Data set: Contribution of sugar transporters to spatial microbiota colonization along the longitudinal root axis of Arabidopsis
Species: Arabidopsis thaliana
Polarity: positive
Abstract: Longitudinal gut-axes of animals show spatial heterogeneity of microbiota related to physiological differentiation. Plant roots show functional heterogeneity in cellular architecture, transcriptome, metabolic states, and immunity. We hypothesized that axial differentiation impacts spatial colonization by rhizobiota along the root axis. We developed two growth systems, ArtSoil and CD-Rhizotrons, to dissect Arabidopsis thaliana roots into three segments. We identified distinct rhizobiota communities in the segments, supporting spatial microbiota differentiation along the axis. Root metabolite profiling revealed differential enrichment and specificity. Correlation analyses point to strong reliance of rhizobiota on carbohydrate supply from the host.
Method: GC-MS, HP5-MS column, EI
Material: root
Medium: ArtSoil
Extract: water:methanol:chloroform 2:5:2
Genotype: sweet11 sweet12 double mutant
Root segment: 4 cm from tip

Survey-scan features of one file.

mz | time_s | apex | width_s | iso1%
157.0 | 839 | 2.7e3 | 2 | -
256.1 | 840 | 1.8e3 | 2 | -
117.0 | 840 | 5.0e3 | 3 | -
292.0 | 840 | 2.5e3 | 2 | -
189.0 | 840 | 2.1e3 | 4 | -
333.1 | 840 | 4.4e3 | 2 | 37
115.0 | 840 | 3.0e3 | 2 | -
301.1 | 840 | 2.5e3 | 2 | 31
219.0 | 840 | 2.2e3 | 4 | -
215.0 | 840 | 2.1e3 | 3 | -
170.9 | 840 | 1.7e3 | 3 | -
286.0 | 840 | 1.6e3 | 1 | -
149.0 | 841 | 1.4e4 | 3 | 15
257.0 | 841 | 1.0e4 | 2 | 22
305.1 | 841 | 9.2e3 | 2 | 28
183.0 | 841 | 8.8e3 | 2 | -
129.0 | 841 | 7.3e3 | 2 | -
143.0 | 841 | 3.6e3 | 2 | -
185.0 | 841 | 3.5e3 | 2 | -
259.0 | 841 | 3.2e3 | 2 | 24
319.1 | 841 | 2.6e3 | 2 | 27
190.0 | 841 | 2.1e3 | 2 | -
163.0 | 841 | 1.9e3 | 2 | -
392.1 | 841 | 1.9e3 | 2 | -
465.2 | 841 | 1.1e4 | 2 | 43
133.0 | 841 | 8.2e3 | 2 | -
221.1 | 841 | 8.0e3 | 3 | -
231.0 | 841 | 5.4e3 | 2 | 27
67.0 | 841 | 4.0e3 | 2 | -
285.0 | 841 | 3.5e3 | 2 | -
72.1 | 841 | 3.3e3 | 3 | -
229.0 | 841 | 3.1e3 | 2 | -
303.1 | 841 | 3.0e3 | 2 | -
222.0 | 841 | 2.3e3 | 3 | -
119.0 | 841 | 1.9e3 | 3 | -
140.9 | 841 | 1.6e3 | 3 | -
242.2 | 844 | 3.2e3 | 2 | -
346.2 | 845 | 3.1e3 | 2 | -
160.1 | 845 | 9.1e3 | 2 | 18
116.0 | 845 | 2.9e3 | 2 | -
257.1 | 845 | 2.6e3 | 2 | -
262.1 | 845 | 2.3e3 | 2 | -
95.0 | 845 | 1.9e3 | 2 | -
300.1 | 845 | 1.8e3 | 2 | -
144.0 | 845 | 1.8e3 | 2 | -
84.0 | 845 | 1.6e3 | 4 | -
81.0 | 845 | 1.5e3 | 2 | -
132.0 | 845 | 1.2e4 | 2 | -
129.0 | 845 | 1.1e4 | 2 | -
145.0 | 845 | 6.8e3 | 2 | -
146.1 | 845 | 3.6e3 | 2 | -
201.1 | 845 | 2.7e3 | 2 | -
256.1 | 845 | 2.1e3 | 2 | -
98.0 | 845 | 1.8e3 | 2 | -
241.2 | 845 | 1.8e3 | 2 | -
70.0 | 845 | 1.5e3 | 4 | -
204.0 | 845 | 2.9e3 | 3 | -
83.0 | 845 | 1.7e3 | 2 | -
217.1 | 846 | 5.4e3 | 3 | -
218.1 | 847 | 2.7e3 | 3 | -
333.1 | 847 | 3.6e3 | 2 | 35
305.0 | 847 | 1.6e3 | 2 | -
292.1 | 847 | 3.6e3 | 2 | 29
146.1 | 851 | 2.0e3 | 3 | -
316.1 | 852 | 1.8e3 | 2 | 33
146.1 | 855 | 2.7e3 | 19 | -
129.0 | 857 | 4.7e3 | 3 | -
143.0 | 857 | 1.8e3 | 5 | -
133.0 | 857 | 8.4e3 | 2 | -
189.0 | 857 | 1.9e3 | 5 | -
172.0 | 857 | 1.5e3 | 2 | -
173.0 | 857 | 9.2e3 | 2 | 17
217.1 | 857 | 7.4e3 | 3 | -
157.0 | 857 | 7.4e3 | 2 | 18
316.1 | 857 | 6.3e3 | 2 | -
103.0 | 857 | 5.3e3 | 4 | -
117.0 | 857 | 4.0e3 | 4 | -
204.0 | 857 | 3.2e3 | 3 | -
218.0 | 857 | 2.4e3 | 3 | -
231.0 | 857 | 2.2e3 | 2 | -
361.2 | 857 | 3.1e3 | 2 | 33
89.0 | 857 | 2.4e3 | 3 | -
317.0 | 857 | 2.3e3 | 2 | -
116.0 | 857 | 1.8e3 | 3 | -
110.0 | 858 | 2.1e3 | 2 | -
160.0 | 860 | 1.6e3 | 2 | -
308.1 | 860 | 3.9e3 | 2 | -
264.0 | 862 | 1.9e3 | 2 | -
296.1 | 863 | 2.8e3 | 2 | -
175.0 | 863 | 1.6e3 | 2 | -
281.0 | 863 | 8.4e3 | 2 | -
295.1 | 863 | 8.1e3 | 2 | -
282.0 | 863 | 2.8e3 | 2 | -
355.0 | 863 | 2.7e3 | 2 | 36
297.1 | 863 | 1.6e3 | 2 | 29
369.1 | 863 | 4.2e3 | 1 | 32
242.0 | 863 | 4.1e3 | 2 | -
208.0 | 863 | 2.2e3 | 3 | -
243.0 | 863 | 1.9e3 | 2 | -
283.0 | 863 | 1.8e3 | 2 | 31
